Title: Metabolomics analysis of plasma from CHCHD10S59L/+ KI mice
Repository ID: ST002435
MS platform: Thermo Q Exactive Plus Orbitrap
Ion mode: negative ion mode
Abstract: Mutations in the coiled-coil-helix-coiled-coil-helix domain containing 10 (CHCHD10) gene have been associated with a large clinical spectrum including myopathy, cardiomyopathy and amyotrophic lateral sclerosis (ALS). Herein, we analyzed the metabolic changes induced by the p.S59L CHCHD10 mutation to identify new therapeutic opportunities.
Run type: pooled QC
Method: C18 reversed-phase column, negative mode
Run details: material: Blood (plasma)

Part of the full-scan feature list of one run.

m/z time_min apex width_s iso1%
118.926 10.45 3.0e5 3 -
482.084 10.45 2.0e5 4 24
242.176 10.45 3.6e5 4 -
245.140 10.45 1.0e6 4 12
255.122 10.45 6.1e5 4 14
365.197 10.45 3.1e5 5 -
200.129 10.46 1.1e6 3 11
146.960 10.46 5.5e5 19 -
259.119 10.46 4.8e5 4 13
268.117 10.46 1.6e5 3 -
173.118 10.47 2.0e5 4 -
357.193 10.47 1.6e5 5 -
239.048 10.48 3.8e5 3 15
609.317 10.48 3.1e5 4 28
323.109 10.48 2.4e5 3 -
385.235 10.48 2.3e5 4 22
485.197 10.48 1.6e5 4 37
299.150 10.48 4.4e5 4 18
211.097 10.48 2.3e5 5 -
313.120 10.49 1.9e5 3 33
475.205 10.50 3.4e5 3 26
118.926 10.50 3.3e5 3 -
253.099 10.50 1.6e5 3 23
114.933 10.51 5.8e5 6 -
197.118 10.52 4.4e5 5 15
289.166 10.52 2.6e5 4 -
335.172 10.52 1.7e5 3 -
239.129 10.53 2.1e5 4 -
261.171 10.53 7.5e5 3 16
301.039 10.53 2.0e5 4 -
214.145 10.54 3.7e5 3 12
239.077 10.54 2.0e5 19 -
360.240 10.55 2.0e5 4 -
325.166 10.55 1.9e5 5 -
372.240 10.55 1.7e5 7 -
266.989 10.56 2.1e5 4 -
179.107 10.56 2.7e5 3 15
364.136 10.56 2.6e5 3 16
403.198 10.56 2.3e5 7 23
257.140 10.57 5.1e5 6 13
272.151 10.57 2.5e5 4 -
213.113 10.57 6.2e5 3 -
271.155 10.57 2.9e5 4 -
214.108 10.58 3.0e5 6 -
552.402 10.58 1.7e5 1 -
153.018 10.59 2.7e5 8 -
411.251 10.59 2.4e5 9 -
305.137 10.59 4.4e5 3 -
169.086 10.59 2.5e5 3 -
453.191 10.59 2.4e5 4 -
225.113 10.59 2.3e5 5 -
134.864 10.59 1.8e5 8 -
117.918 10.60 9.6e5 26 -
114.933 10.60 8.7e5 30 -
132.922 10.60 7.9e5 130 -
159.102 10.60 7.6e5 8 10
128.949 10.60 6.0e5 5 -
245.013 10.60 5.0e5 5 -
682.319 10.60 4.8e5 7 35
118.926 10.60 4.8e5 3 -
273.135 10.60 4.2e5 4 -
589.390 10.60 4.0e5 3 46
438.232 10.60 3.0e5 5 -
217.017 10.60 2.8e5 5 -
613.319 10.60 2.1e5 8 -
442.173 10.60 1.9e5 3 -
246.887 10.60 1.9e5 70 -
257.103 10.60 1.8e5 2 -
413.266 10.60 4.9e5 3 22
145.923 10.60 2.7e5 7 -
100.932 10.60 2.5e5 6 -
110.975 10.60 1.9e5 5 -
331.176 10.60 1.6e5 4 -
61.987 10.61 3.7e5 108 -
503.214 10.61 2.7e5 3 32
104.953 10.61 2.6e5 34 -
136.891 10.61 1.9e5 5 -
257.176 10.61 1.8e5 3 -
381.192 10.61 1.8e5 6 -
441.170 10.61 6.3e5 3 -
118.926 10.61 4.2e5 1 -
132.941 10.61 3.6e5 5 -
185.081 10.61 3.5e5 4 -
415.282 10.61 2.9e5 3 -
259.119 10.61 2.4e5 3 -
383.208 10.61 2.4e5 11 -
225.132 10.61 1.7e5 10 -
102.956 10.61 6.9e5 122 -
126.904 10.61 2.4e5 8 -
257.159 10.61 2.3e5 3 -
467.313 10.61 1.8e5 3 -
266.152 10.62 4.9e5 60 -
173.925 10.62 3.7e5 21 -
333.136 10.62 3.5e5 48 -
514.894 10.62 2.2e5 12 -
750.307 10.62 1.9e5 3 -
582.881 10.62 1.7e5 6 -
397.187 10.62 1.6e5 4 -
388.235 10.62 2.7e5 6 -
132.867 10.62 2.7e5 20 -
141.091 10.62 2.0e5 4 -
267.144 10.62 1.9e5 39 -
366.241 10.62 1.7e5 5 -
208.061 10.63 4.8e5 4 16
407.217 10.63 4.1e5 2 23
164.071 10.63 2.9e5 4 -
308.223 10.63 2.2e5 3 -
326.234 10.63 3.1e5 3 -
313.166 10.63 1.7e5 5 -
258.171 10.64 1.8e5 4 -
146.960 10.64 5.7e5 12 -
164.926 10.64 4.9e5 214 -
199.133 10.64 2.5e5 4 -
145.050 10.65 6.5e5 1 -
118.926 10.65 4.2e5 4 -
215.010 10.65 1.7e5 61 -
612.316 10.65 5.9e5 8 -
299.150 10.65 3.1e5 4 18
200.129 10.65 7.1e5 4 14
537.221 10.66 3.6e5 4 24
341.245 10.67 2.5e5 3 20
259.155 10.67 2.4e5 3 -
342.229 10.68 2.0e5 4 -
309.132 10.68 7.9e5 4 14
346.235 10.69 2.9e5 3 -
377.120 10.69 1.7e5 3 -
538.350 10.70 1.6e5 3 -
299.045 10.70 2.2e5 3 -
316.213 10.71 1.6e5 3 -
113.096 10.71 2.2e5 3 -
141.091 10.71 1.9e5 3 -
235.074 10.71 1.7e5 3 -
225.074 10.71 6.3e5 3 -
372.240 10.72 1.2e6 4 21
211.058 10.72 6.5e5 9 -
280.967 10.72 5.0e5 6 -
305.062 10.72 3.2e5 3 -
241.145 10.73 7.1e5 7 14
145.050 10.73 6.7e5 14 -
241.106 10.73 3.7e5 3 -
118.926 10.73 3.3e5 5 -
276.091 10.74 1.6e5 5 -
348.954 10.74 3.8e5 5 -
144.074 10.74 2.3e5 9 -
185.118 10.74 1.6e5 5 -
146.987 10.75 2.1e5 5 -
285.171 10.75 3.7e5 3 16
253.145 10.75 5.1e5 3 19
207.102 10.75 2.0e5 4 -
367.213 10.76 4.1e5 8 26
209.118 10.76 2.2e5 4 -
295.070 10.76 2.1e5 3 -
373.086 10.76 9.2e5 4 18
337.037 10.76 2.7e5 4 -
393.229 10.76 2.5e5 4 24
453.248 10.76 2.4e5 3 -
197.118 10.77 8.0e5 3 12
299.082 10.77 7.9e5 3 19
310.203 10.77 7.5e5 3 19
367.069 10.77 5.6e5 4 17
441.074 10.77 3.0e5 4 19
435.057 10.77 2.9e5 4 -
475.230 10.77 2.3e5 2 35
153.128 10.77 1.7e5 3 -
326.234 10.77 2.8e5 3 -
610.301 10.77 1.9e5 5 -
271.155 10.78 3.8e5 4 19
378.190 10.78 1.6e5 3 -
308.224 10.78 1.9e5 3 -
311.177 10.79 3.3e5 3 25
221.082 10.80 3.4e5 3 -
362.173 10.80 2.5e5 2 -
245.140 10.80 2.6e5 8 23
309.133 10.82 2.1e5 4 -
287.151 10.82 7.7e5 4 -
371.256 10.83 5.8e5 4 19
389.032 10.83 5.4e5 9 19
118.926 10.83 3.3e5 4 -
343.159 10.83 2.2e5 4 -
377.071 10.83 2.2e5 6 -
313.166 10.83 4.9e5 4 22
256.939 10.83 2.5e5 6 -
188.951 10.84 3.3e5 7 -
256.192 10.84 5.3e5 3 16
214.087 10.84 3.6e5 3 -
190.948 10.84 2.6e5 5 -
361.203 10.85 3.0e5 4 -
417.214 10.85 2.6e5 6 -
314.198 10.86 1.6e5 5 -
285.182 10.87 3.6e5 3 16
267.122 10.87 2.9e5 4 -
273.135 10.87 1.6e5 6 -
385.224 10.88 1.9e5 9 -
180.102 10.89 4.7e5 4 14
146.960 10.89 5.3e5 8 -
209.118 10.89 1.8e5 5 -
331.177 10.89 1.7e5 5 -
118.926 10.91 3.3e5 5 -
201.149 10.92 7.8e5 3 16
193.086 10.92 4.4e5 4 16
229.144 10.92 3.0e5 4 14
259.155 10.92 2.1e5 9 -
370.223 10.92 1.7e5 13 -
249.111 10.92 6.3e5 3 19
469.202 10.92 4.3e5 6 32
255.124 10.92 4.2e5 4 18
183.138 10.92 3.6e5 3 -
373.227 10.92 2.0e5 5 -
317.099 10.92 1.8e5 3 -
388.271 10.92 1.6e5 4 -
146.960 10.93 5.0e5 1 -
349.003 10.93 3.8e5 8 -
241.108 10.94 2.5e5 5 -
243.124 10.94 2.3e5 4 -
539.280 10.94 2.0e5 4 -
109.985 10.94 1.2e6 3 -
213.113 10.94 7.8e5 4 10
333.105 10.94 3.6e5 4 -
540.366 10.94 3.2e5 4 34
509.260 10.94 2.5e5 2 -
447.098 10.94 2.4e5 4 -
626.312 10.94 2.0e5 4 44
395.075 10.94 1.8e5 3 -
379.110 10.95 5.5e5 3 -
228.160 10.95 4.5e5 4 -
343.061 10.95 4.3e5 4 19
319.153 10.95 3.6e5 4 20
326.129 10.95 3.3e5 4 -
243.135 10.95 3.2e5 3 -
195.102 10.95 3.0e5 3 -
498.356 10.95 2.9e5 3 -
467.148 10.95 1.7e5 3 -
177.973 10.95 1.6e5 3 -
446.139 10.95 7.4e5 4 20
342.102 10.95 6.4e5 3 -
300.135 10.95 5.0e5 3 -
177.091 10.95 3.8e5 3 -
507.342 10.95 3.8e5 2 35
508.301 10.95 1.9e5 3 -
332.146 10.95 1.7e5 3 -
372.135 10.96 6.2e5 4 16
118.926 10.96 3.3e5 3 -
278.153 10.96 2.3e5 3 -
264.158 10.96 8.1e5 3 -
440.122 10.96 4.2e5 4 -
225.150 10.96 2.7e5 4 -
371.104 10.96 2.3e5 3 -
466.188 10.96 2.2e5 3 -
575.330 10.96 1.7e5 2 -
202.022 10.97 2.6e5 8 -
226.145 10.97 2.6e5 3 -
514.127 10.97 2.0e5 4 -
79.956 10.97 1.6e5 1 -
508.110 10.97 2.0e5 4 -
145.050 10.98 5.7e5 28 -
146.960 10.98 4.6e5 2 -
449.276 10.98 1.8e5 2 -
121.064 10.98 6.7e5 5 -
336.998 10.98 4.0e5 8 -
118.926 10.98 3.4e5 3 -
309.133 10.98 2.2e5 3 -
79.956 10.98 2.1e5 2 -
287.150 10.98 9.4e5 3 18
369.229 10.99 9.1e5 18 29
398.969 10.99 1.8e5 6 -
250.076 11.00 2.2e5 11 -
437.217 11.00 2.1e5 4 -
330.981 11.00 2.9e5 8 -
404.985 11.00 2.4e5 7 -
207.102 11.00 1.8e5 3 -
146.960 11.02 5.7e5 9 -
209.154 11.02 5.5e5 3 15
257.176 11.02 2.4e5 4 -
191.107 11.02 1.9e5 3 -
303.172 11.03 3.4e5 3 20
321.132 11.03 2.8e5 3 14
505.086 11.03 1.7e5 3 -
118.926 11.03 3.7e5 2 -
272.187 11.04 6.8e5 3 15
304.213 11.04 6.7e5 3 17
634.301 11.04 2.0e5 4 -
323.148 11.05 6.1e5 4 18
290.198 11.05 2.0e5 3 -
395.256 11.05 4.9e5 3 25
392.206 11.05 3.9e5 6 20
262.145 11.05 2.9e5 3 -
391.136 11.05 1.7e5 3 -
345.229 11.06 3.8e5 3 24
209.118 11.06 2.4e5 4 -
481.208 11.06 1.7e5 4 -
323.187 11.06 3.4e5 3 24
353.234 11.06 2.0e5 3 -
326.904 11.07 1.8e5 61 -
299.187 11.08 2.1e5 5 -
269.140 11.08 1.7e5 8 -
210.150 11.09 3.2e5 3 17
612.317 11.09 2.8e5 10 -
399.203 11.09 5.4e5 4 24
431.229 11.09 5.1e5 6 25
357.204 11.09 2.1e5 8 -
118.926 11.10 2.8e5 1 -
367.224 11.10 5.2e5 3 23
349.202 11.10 2.9e5 8 19
261.026 11.10 2.4e5 11 -
223.134 11.11 1.1e6 4 15
255.160 11.11 2.3e5 5 -
343.213 11.12 2.7e5 5 22
118.926 11.12 3.3e5 5 -
309.171 11.12 2.4e5 4 18
409.271 11.13 8.4e5 3 26
285.171 11.13 2.7e5 5 18
495.218 11.13 1.9e5 3 37
367.261 11.13 1.9e5 3 30
225.113 11.14 4.8e5 3 14
191.107 11.14 3.8e5 4 22
327.182 11.14 3.8e5 6 17
319.114 11.15 9.1e5 3 17
173.118 11.15 8.0e5 8 10
483.218 11.15 4.7e5 4 32
387.102 11.15 3.9e5 3 17
313.098 11.15 2.5e5 4 -
381.085 11.15 1.7e5 3 -
214.145 11.16 7.6e5 3 13
171.102 11.16 3.0e5 5 -
391.136 11.16 1.8e5 3 -
554.382 11.17 3.5e5 4 41
628.348 11.17 2.5e5 11 -
323.148 11.17 6.3e5 4 17
465.209 11.17 5.0e5 8 -
287.187 11.17 2.6e5 4 19
239.129 11.17 2.5e5 4 -
640.328 11.17 2.4e5 3 38
608.301 11.17 1.8e5 3 57
373.141 11.17 1.7e5 3 -
533.197 11.17 1.6e5 9 -
522.356 11.18 7.1e5 3 34
309.208 11.18 4.0e5 3 -
512.371 11.18 2.2e5 3 42
395.206 11.18 4.2e5 8 25
411.076 11.18 1.6e5 8 27
118.926 11.19 3.2e5 3 -
270.208 11.19 2.6e5 3 -
280.062 11.19 2.4e5 2 -
253.145 11.21 3.8e5 8 21
114.933 11.21 5.9e5 19 -
331.192 11.21 4.5e5 3 20
255.122 11.21 3.6e5 3 -
342.229 11.21 2.6e5 5 25
258.171 11.21 2.0e5 4 -
387.243 11.22 2.6e5 3 25
199.043 11.23 5.1e5 11 -
146.938 11.23 3.2e5 127 -
329.176 11.24 2.1e5 3 22
372.240 11.24 4.7e5 13 27
325.203 11.24 4.5e5 14 20
488.239 11.24 2.4e5 4 -
393.229 11.24 1.7e5 3 -
259.192 11.25 5.1e5 3 22
353.198 11.25 4.1e5 4 27
287.151 11.25 1.9e5 4 -
257.176 11.25 1.6e5 4 -
213.149 11.25 6.9e5 4 14
399.203 11.25 4.4e5 4 25
410.222 11.25 3.4e5 3 22
333.169 11.25 3.1e5 5 22
241.145 11.25 2.1e5 8 -
117.918 11.26 8.0e5 17 -
185.118 11.26 3.5e5 9 -
358.261 11.27 6.4e5 10 -
393.240 11.27 2.5e5 5 25
166.924 11.27 1.7e5 22 -
211.134 11.27 5.9e5 5 15
354.229 11.28 5.3e5 3 20
289.203 11.28 3.7e5 3 -
283.153 11.29 7.2e5 3 18
227.129 11.29 8.3e5 3 16
118.926 11.29 3.3e5 2 -
351.141 11.29 2.9e5 3 18
256.192 11.29 9.8e5 3 16
190.928 11.29 4.6e5 107 -
270.172 11.29 2.3e5 3 -
146.960 11.30 5.9e5 21 -
662.294 11.30 2.0e5 5 32
363.219 11.30 1.9e5 4 -
443.156 11.30 1.6e5 3 -
199.133 11.30 2.7e5 3 -
545.279 11.30 2.3e5 4 37
388.271 11.31 2.4e5 14 29
339.193 11.31 1.8e5 6 22
237.150 11.31 2.4e5 5 -
307.117 11.32 1.0e6 3 19
118.926 11.32 2.8e5 1 -
409.271 11.32 3.2e5 4 26
375.104 11.32 2.4e5 3 -
117.918 11.33 7.4e5 3 -
228.160 11.33 3.7e5 4 19
374.255 11.34 4.3e5 13 27
405.151 11.35 8.1e5 3 15
117.918 11.35 6.8e5 1 -
473.139 11.35 3.1e5 3 21
